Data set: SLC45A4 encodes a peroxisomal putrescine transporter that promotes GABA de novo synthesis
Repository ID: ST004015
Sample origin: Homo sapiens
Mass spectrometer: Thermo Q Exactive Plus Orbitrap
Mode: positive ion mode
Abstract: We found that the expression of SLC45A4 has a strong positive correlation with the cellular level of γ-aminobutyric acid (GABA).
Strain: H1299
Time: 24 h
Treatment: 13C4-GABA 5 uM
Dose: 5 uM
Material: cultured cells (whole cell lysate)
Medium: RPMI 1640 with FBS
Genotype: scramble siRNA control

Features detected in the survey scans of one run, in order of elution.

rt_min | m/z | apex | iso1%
1.52 | 194.117 | 9.0e4 | -
1.52 | 145.097 | 5.4e4 | -
1.52 | 288.944 | 4.9e4 | -
1.52 | 204.053 | 3.6e4 | -
1.52 | 307.062 | 5.7e4 | -
1.52 | 272.200 | 4.7e4 | -
1.52 | 520.917 | 4.2e4 | -
1.53 | 104.071 | 8.5e4 | -
1.53 | 202.019 | 8.0e4 | -
1.53 | 226.073 | 8.5e4 | -
1.53 | 215.223 | 5.8e4 | -
1.53 | 228.971 | 4.3e4 | -
1.53 | 422.320 | 3.9e4 | -
1.53 | 207.078 | 3.8e4 | -
1.53 | 90.055 | 3.8e4 | -
1.54 | 132.102 | 8.7e4 | -
1.54 | 179.035 | 6.6e4 | -
1.54 | 325.036 | 5.9e4 | -
1.54 | 118.086 | 2.2e5 | -
1.54 | 202.056 | 1.9e5 | -
1.54 | 180.995 | 7.8e4 | -
1.54 | 86.097 | 6.8e4 | -
1.54 | 362.982 | 6.0e4 | -
1.54 | 178.994 | 4.5e4 | -
1.54 | 344.157 | 3.4e4 | -
1.55 | 158.165 | 2.3e5 | -
1.55 | 460.962 | 6.6e4 | -
1.55 | 244.066 | 5.7e4 | -
1.55 | 222.112 | 4.3e4 | -
1.55 | 113.071 | 4.3e4 | -
1.55 | 243.178 | 4.2e4 | -
1.55 | 134.081 | 4.0e4 | -
1.55 | 91.052 | 3.5e4 | -
1.55 | 384.976 | 3.2e4 | -
1.55 | 378.959 | 1.2e5 | -
1.55 | 183.061 | 1.2e5 | -
1.55 | 87.056 | 7.7e4 | -
1.55 | 150.112 | 5.8e4 | -
1.55 | 202.180 | 5.6e4 | -
1.55 | 247.968 | 4.1e4 | -
1.56 | 227.069 | 1.1e5 | -
1.56 | 157.170 | 3.8e4 | -
1.56 | 302.195 | 3.5e4 | -
1.56 | 243.045 | 3.4e4 | -
1.57 | 162.008 | 1.8e5 | -
1.57 | 125.071 | 5.9e4 | -
1.57 | 96.045 | 5.8e4 | -
1.57 | 342.034 | 8.8e4 | -
1.57 | 166.107 | 3.7e4 | -
1.57 | 287.220 | 3.4e4 | -
1.58 | 140.986 | 4.2e4 | -
1.58 | 101.071 | 1.0e5 | -
1.58 | 90.092 | 1.0e5 | -
1.58 | 175.985 | 6.2e4 | -
1.58 | 106.972 | 3.4e4 | -
1.59 | 237.944 | 6.6e4 | -
1.59 | 248.169 | 4.2e4 | -
1.59 | 103.956 | 3.7e4 | -
1.59 | 166.048 | 3.6e4 | -
1.59 | 296.956 | 8.0e4 | -
1.59 | 117.139 | 3.6e4 | -
1.60 | 191.017 | 3.6e4 | -
1.60 | 164.007 | 9.5e4 | -
1.60 | 120.987 | 7.4e4 | -
1.60 | 354.962 | 5.9e4 | -
1.60 | 337.983 | 5.0e4 | -
1.60 | 384.976 | 3.6e4 | -
1.60 | 182.009 | 3.2e4 | -
1.61 | 250.941 | 7.0e4 | -
1.62 | 199.169 | 3.2e4 | -
1.62 | 126.091 | 3.2e4 | -
1.63 | 401.206 | 6.7e4 | -
1.63 | 178.035 | 3.2e4 | -
1.63 | 120.056 | 3.2e4 | -
1.63 | 220.970 | 6.8e4 | -
1.63 | 182.991 | 4.9e4 | -
1.63 | 128.107 | 3.5e4 | -
1.64 | 235.912 | 1.3e5 | -
1.64 | 89.108 | 7.5e4 | -
1.64 | 214.953 | 4.1e4 | -
1.64 | 238.937 | 4.0e4 | -
1.64 | 151.011 | 1.0e5 | -
1.64 | 182.982 | 3.7e4 | -
1.64 | 172.028 | 3.5e4 | -
1.65 | 149.013 | 2.2e5 | -
1.65 | 233.914 | 1.4e5 | -
1.65 | 179.994 | 8.2e4 | -
1.65 | 223.096 | 3.7e4 | -
1.65 | 206.941 | 3.5e4 | -
1.65 | 239.944 | 3.4e4 | -
1.66 | 252.939 | 6.4e4 | -
1.66 | 138.968 | 4.7e4 | -
1.66 | 317.959 | 3.5e4 | -
1.67 | 806.566 | 4.3e4 | -
1.67 | 324.216 | 3.5e4 | -
1.68 | 204.945 | 5.2e4 | -
1.68 | 313.985 | 3.5e4 | -
1.68 | 780.550 | 3.3e4 | -
1.68 | 769.554 | 3.2e4 | -
1.68 | 107.120 | 3.2e4 | -
1.69 | 735.571 | 4.1e4 | -
1.70 | 196.154 | 1.6e5 | -
1.70 | 87.092 | 8.4e4 | -
1.70 | 245.971 | 7.1e4 | -
1.70 | 838.628 | 3.7e4 | -
1.70 | 763.596 | 3.4e4 | -
1.70 | 422.320 | 5.3e4 | -
1.70 | 744.551 | 4.2e4 | -
1.70 | 286.248 | 3.2e4 | -
1.71 | 420.278 | 5.3e4 | -
1.71 | 132.065 | 3.9e4 | -
1.71 | 772.583 | 3.7e4 | -
1.71 | 836.614 | 4.1e4 | -
1.71 | 747.570 | 3.7e4 | -
1.71 | 203.032 | 3.7e4 | -
1.71 | 707.539 | 3.4e4 | -
1.72 | 746.603 | 3.9e4 | -
1.72 | 445.383 | 3.7e4 | -
1.72 | 754.534 | 3.3e4 | -
1.73 | 145.985 | 5.3e4 | -
1.73 | 156.149 | 4.4e4 | -
1.75 | 239.018 | 5.4e4 | -
1.75 | 146.081 | 3.1e4 | -
1.76 | 206.146 | 5.6e4 | -
1.77 | 162.969 | 5.0e4 | -
1.78 | 197.960 | 4.1e4 | -
1.80 | 214.987 | 4.7e4 | -
1.80 | 144.927 | 3.3e4 | -
1.81 | 552.909 | 1.1e5 | -
1.81 | 569.936 | 7.0e4 | -
1.81 | 619.880 | 3.1e4 | -
1.81 | 382.968 | 4.3e4 | -
1.82 | 320.895 | 6.0e4 | -
1.82 | 423.944 | 3.6e4 | -
1.84 | 341.941 | 3.2e4 | -
1.84 | 282.932 | 4.1e4 | -
1.85 | 279.919 | 8.6e4 | -
1.86 | 98.072 | 3.9e4 | -
1.87 | 537.878 | 2.4e5 | 21
1.87 | 535.882 | 4.9e4 | -
1.87 | 305.948 | 3.4e4 | -
1.87 | 578.904 | 1.1e5 | -
1.88 | 184.889 | 3.3e4 | -
1.90 | 265.955 | 1.7e5 | -
1.90 | 347.958 | 4.1e4 | -
1.90 | 323.870 | 3.4e4 | -
1.93 | 185.080 | 4.4e4 | -
1.93 | 189.970 | 4.3e4 | -
1.94 | 262.112 | 4.2e4 | -
1.95 | 257.099 | 3.9e4 | -
1.96 | 384.325 | 3.6e4 | -
1.97 | 218.154 | 5.7e4 | -
1.97 | 292.284 | 6.1e4 | -
1.99 | 224.979 | 1.8e5 | -
1.99 | 120.056 | 3.2e4 | -
2.00 | 282.894 | 5.3e4 | -
2.00 | 403.232 | 3.6e4 | -
2.00 | 252.144 | 3.5e4 | -
2.00 | 332.861 | 3.2e4 | -
2.00 | 167.154 | 3.2e4 | -
2.00 | 211.096 | 5.2e4 | -
2.00 | 268.980 | 4.2e4 | -
2.00 | 258.169 | 3.2e4 | -
2.01 | 162.907 | 1.5e5 | -
2.01 | 213.159 | 5.0e4 | -
2.02 | 105.034 | 9.6e4 | -
2.02 | 99.092 | 5.9e4 | -
2.02 | 227.953 | 3.4e4 | -
2.02 | 344.157 | 9.3e4 | -
2.02 | 262.164 | 5.4e4 | -
2.02 | 267.171 | 4.9e4 | -
2.02 | 243.083 | 4.5e4 | -
2.02 | 268.930 | 4.2e4 | -
2.02 | 266.174 | 4.2e4 | -
2.02 | 246.170 | 3.9e4 | -
2.02 | 183.101 | 3.3e4 | -
2.02 | 207.969 | 3.2e4 | -
2.03 | 332.148 | 3.0e5 | 19
2.03 | 436.341 | 1.9e5 | 27
2.03 | 192.944 | 1.1e5 | -
2.03 | 247.884 | 1.0e5 | -
2.03 | 252.188 | 9.7e4 | -
2.03 | 147.080 | 8.8e4 | -
2.03 | 432.387 | 8.2e4 | -
2.03 | 198.185 | 7.5e4 | -
2.03 | 168.025 | 5.4e4 | -
2.03 | 180.159 | 4.8e4 | -
2.03 | 279.969 | 4.7e4 | -
2.03 | 208.934 | 3.9e4 | -
2.03 | 312.931 | 3.8e4 | -
2.03 | 374.062 | 3.3e4 | -
2.04 | 157.083 | 1.4e5 | -
2.04 | 124.076 | 1.1e5 | -
2.04 | 101.060 | 9.3e4 | -
2.04 | 338.341 | 8.7e4 | -
2.04 | 203.091 | 7.6e4 | -
2.04 | 175.090 | 5.2e4 | -
2.04 | 229.068 | 4.7e4 | -
2.04 | 125.107 | 4.6e4 | -
2.04 | 166.086 | 4.5e4 | -
2.04 | 277.921 | 4.1e4 | -
2.04 | 180.138 | 3.9e4 | -
2.04 | 209.052 | 3.8e4 | -
2.04 | 224.149 | 3.6e4 | -
2.04 | 323.920 | 3.6e4 | -
2.04 | 211.173 | 3.4e4 | -
2.04 | 225.029 | 2.7e5 | -
2.04 | 163.968 | 2.6e5 | -
2.04 | 158.154 | 1.5e5 | -
2.04 | 102.034 | 1.4e5 | -
2.04 | 371.315 | 1.3e5 | 25
2.04 | 167.964 | 1.1e5 | -
2.04 | 247.226 | 9.3e4 | -
2.04 | 256.154 | 8.3e4 | -
2.04 | 252.180 | 7.5e4 | -
2.04 | 214.983 | 6.4e4 | -
2.04 | 252.216 | 6.1e4 | -
2.04 | 280.211 | 5.9e4 | -
2.04 | 209.026 | 5.5e4 | -
2.04 | 177.148 | 5.4e4 | -
2.04 | 209.153 | 5.3e4 | -
2.04 | 110.060 | 5.3e4 | -
2.04 | 142.976 | 5.3e4 | -
2.04 | 172.133 | 5.2e4 | -
2.04 | 237.169 | 4.9e4 | -
2.04 | 168.138 | 4.6e4 | -
2.04 | 202.013 | 4.5e4 | -
2.04 | 201.975 | 4.3e4 | -
2.04 | 181.169 | 3.8e4 | -
2.04 | 316.125 | 3.5e4 | -
2.05 | 431.383 | 3.0e5 | -
2.05 | 149.059 | 2.5e5 | -
2.05 | 226.180 | 2.3e5 | -
2.05 | 163.133 | 2.2e5 | -
2.05 | 193.002 | 2.0e5 | -
2.05 | 113.107 | 1.9e5 | -
2.05 | 207.159 | 1.8e5 | -
2.05 | 203.995 | 1.7e5 | -
2.05 | 336.310 | 1.4e5 | -
2.05 | 296.243 | 1.3e5 | -
2.05 | 416.373 | 1.3e5 | -
2.05 | 273.253 | 1.2e5 | -
2.05 | 329.243 | 1.2e5 | -
2.05 | 381.253 | 1.2e5 | -
2.05 | 264.253 | 1.1e5 | -
2.05 | 117.091 | 1.0e5 | -
2.05 | 101.108 | 9.2e4 | -
2.05 | 194.997 | 8.9e4 | -
2.05 | 191.164 | 8.8e4 | -
2.05 | 85.076 | 8.6e4 | -
2.05 | 291.252 | 8.2e4 | -
2.05 | 293.195 | 7.4e4 | -
2.05 | 232.169 | 7.3e4 | -
2.05 | 352.305 | 7.3e4 | -
2.05 | 249.206 | 6.7e4 | -
2.05 | 89.079 | 6.5e4 | -
2.05 | 301.211 | 6.3e4 | -
2.05 | 324.216 | 6.3e4 | -
2.05 | 168.102 | 6.3e4 | -
2.05 | 179.128 | 6.1e4 | -
2.05 | 118.065 | 6.0e4 | -
2.05 | 270.279 | 4.5e4 | -
2.05 | 408.229 | 4.4e4 | -
2.05 | 220.169 | 4.4e4 | -
2.05 | 302.196 | 4.2e4 | -
2.05 | 460.268 | 4.1e4 | -
2.05 | 181.133 | 3.7e4 | -
2.05 | 224.186 | 1.9e5 | -
2.05 | 192.138 | 1.4e5 | -
2.05 | 135.101 | 1.2e5 | -
2.05 | 165.112 | 1.1e5 | -
2.05 | 191.127 | 1.0e5 | -
2.05 | 259.154 | 9.6e4 | -
2.05 | 235.154 | 9.5e4 | -
2.05 | 157.049 | 7.8e4 | -
2.05 | 266.196 | 7.2e4 | -
2.05 | 304.248 | 6.8e4 | -
2.05 | 296.206 | 6.2e4 | -
2.05 | 111.039 | 6.2e4 | -
2.05 | 338.253 | 5.5e4 | -
2.05 | 354.284 | 4.7e4 | -
2.05 | 307.247 | 4.5e4 | -
2.06 | 308.279 | 2.5e5 | 16
2.06 | 117.102 | 1.8e5 | -
2.06 | 165.965 | 1.5e5 | -
2.06 | 310.222 | 1.4e5 | -
2.06 | 208.169 | 1.1e5 | -
2.06 | 182.117 | 8.5e4 | -
2.06 | 205.993 | 7.7e4 | -
2.06 | 310.201 | 7.6e4 | -
2.06 | 268.211 | 7.1e4 | -
2.06 | 208.154 | 7.1e4 | -
2.06 | 183.078 | 7.0e4 | -
2.06 | 367.237 | 6.0e4 | -
2.06 | 158.096 | 6.0e4 | -
2.06 | 128.107 | 5.7e4 | -
2.06 | 115.075 | 5.3e4 | -
2.06 | 315.122 | 1.6e5 | -
2.06 | 309.226 | 1.4e5 | -
2.06 | 274.273 | 1.4e5 | -
2.06 | 326.253 | 1.4e5 | -
2.06 | 122.096 | 1.0e5 | -
2.06 | 205.998 | 9.7e4 | -
2.06 | 388.341 | 9.0e4 | -
2.06 | 368.264 | 8.4e4 | -
2.06 | 306.263 | 7.8e4 | -
2.06 | 790.532 | 7.4e4 | -
2.06 | 324.274 | 7.3e4 | -
2.06 | 167.106 | 6.7e4 | -
2.06 | 316.320 | 6.5e4 | -
2.07 | 399.769 | 2.1e5 | -
2.07 | 748.525 | 1.7e5 | 53
2.07 | 700.571 | 1.6e5 | -
2.07 | 399.250 | 1.2e5 | -
2.07 | 845.654 | 8.1e4 | -
2.07 | 172.097 | 6.0e4 | -
2.07 | 627.533 | 2.1e5 | 45
2.07 | 482.324 | 1.8e5 | -
2.07 | 741.525 | 1.6e5 | -
2.07 | 793.555 | 1.2e5 | -
2.07 | 480.344 | 1.1e5 | -
2.07 | 717.524 | 1.1e5 | -
2.07 | 743.539 | 1.1e5 | -
2.07 | 298.346 | 1.1e5 | -
2.07 | 270.315 | 8.7e4 | -
2.07 | 454.292 | 7.8e4 | -
2.07 | 413.278 | 6.1e4 | -
2.07 | 513.321 | 5.8e4 | -
2.07 | 754.569 | 5.5e4 | -
2.07 | 508.303 | 5.3e4 | -
2.08 | 326.377 | 2.7e5 | -
2.08 | 360.362 | 2.6e5 | -
2.08 | 796.581 | 2.4e5 | 52
2.08 | 160.042 | 2.0e5 | -
2.08 | 530.287 | 2.0e5 | -
2.08 | 772.619 | 1.9e5 | -
2.08 | 214.252 | 1.2e5 | -
2.08 | 577.518 | 1.2e5 | 49
2.08 | 352.132 | 1.1e5 | -
2.08 | 524.335 | 1.1e5 | -
2.08 | 550.349 | 9.0e4 | -
2.08 | 385.753 | 8.0e4 | -
2.08 | 510.355 | 7.7e4 | -
2.08 | 176.070 | 6.5e4 | -
2.08 | 468.308 | 5.6e4 | -
2.08 | 794.603 | 3.0e5 | 49
2.08 | 312.362 | 2.5e5 | -
2.08 | 639.675 | 2.4e5 | 48
2.08 | 230.247 | 2.3e5 | -
2.08 | 796.618 | 2.1e5 | -
2.08 | 284.330 | 2.0e5 | -
2.08 | 244.263 | 1.6e5 | -
2.08 | 716.557 | 1.5e5 | 48
2.08 | 692.556 | 1.5e5 | 55
2.08 | 824.649 | 1.5e5 | -
2.08 | 892.677 | 1.5e5 | -
2.08 | 343.295 | 1.2e5 | -
2.08 | 822.598 | 1.1e5 | 57
2.08 | 309.126 | 1.0e5 | -
2.08 | 434.339 | 8.6e4 | -
2.08 | 302.305 | 8.5e4 | -
2.08 | 717.588 | 7.6e4 | -
2.08 | 720.145 | 7.4e4 | -
2.08 | 812.671 | 6.8e4 | -
2.08 | 258.279 | 6.7e4 | -
2.08 | 242.284 | 6.5e4 | -
2.08 | 738.505 | 6.5e4 | -
2.08 | 170.117 | 5.4e4 | -
2.09 | 256.175 | 2.5e5 | -
2.09 | 902.572 | 2.3e5 | 66
2.09 | 156.138 | 2.1e5 | -
2.09 | 482.360 | 1.6e5 | -
2.09 | 401.409 | 1.5e5 | -
2.09 | 494.323 | 1.2e5 | -
2.09 | 840.573 | 1.2e5 | 60
2.09 | 764.519 | 1.2e5 | 53
2.09 | 707.136 | 1.2e5 | 92
2.09 | 144.174 | 1.1e5 | -
2.09 | 412.777 | 1.1e5 | -
2.09 | 432.279 | 1.1e5 | -
2.09 | 830.566 | 1.1e5 | 64
2.09 | 158.190 | 8.8e4 | -
2.09 | 222.232 | 7.7e4 | -
2.09 | 237.196 | 7.4e4 | -
2.09 | 676.454 | 7.0e4 | -
2.09 | 174.185 | 6.9e4 | -
2.09 | 112.112 | 6.7e4 | -
2.09 | 778.536 | 6.6e4 | -
2.09 | 156.102 | 5.2e4 | -
2.10 | 228.232 | 3.0e5 | -
2.10 | 152.107 | 3.0e5 | -
2.10 | 689.558 | 2.8e5 | 36
2.10 | 716.521 | 2.6e5 | -
2.10 | 212.149 | 2.4e5 | -
2.10 | 123.055 | 2.4e5 | -
2.10 | 854.573 | 2.3e5 | 43
2.10 | 766.571 | 2.3e5 | 43
2.10 | 742.535 | 2.2e5 | -
2.10 | 794.566 | 2.1e5 | 56
2.10 | 762.526 | 2.0e5 | -
